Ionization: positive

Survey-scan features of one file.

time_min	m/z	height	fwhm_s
14.69	543.429	3.9e1	6
14.70	423.341	5.8e1	8
14.70	504.442	5.7e1	7
14.70	512.403	5.4e1	2
14.71	466.430	9.8e1	8
14.71	476.414	6.4e1	24
14.71	451.383	4.4e1	6
14.71	143.919	4.3e1	24
14.71	452.403	1.1e2	7
14.71	145.953	4.0e1	6
14.71	520.473	3.5e1	5
14.71	541.447	3.3e1	5
14.72	526.428	9.6e1	4
14.72	151.951	8.1e1	5
14.72	491.429	4.6e1	9
14.72	576.548	3.9e1	4
14.73	186.979	6.9e1	27
14.73	490.430	6.5e1	21
14.73	423.325	4.2e1	3
14.73	394.339	3.6e1	7
14.73	411.349	3.3e1	3
14.74	424.365	5.9e1	9
14.74	518.461	4.9e1	5
14.74	659.504	4.5e1	4
14.74	638.297	3.6e1	7
14.74	171.985	3.3e1	3
14.75	637.302	8.4e1	6
14.75	485.378	5.2e1	7
14.75	453.415	5.2e1	3
14.75	178.985	3.3e1	15
14.76	243.880	6.0e1	13
14.76	450.399	5.8e1	5
14.76	366.312	5.3e1	8
14.76	542.432	5.2e1	5
14.76	256.260	1.5e2	17
14.76	516.446	4.0e1	14
14.76	543.441	3.8e1	5
14.76	672.519	3.4e1	4
14.76	509.477	3.3e1	7
14.77	475.401	6.8e1	4
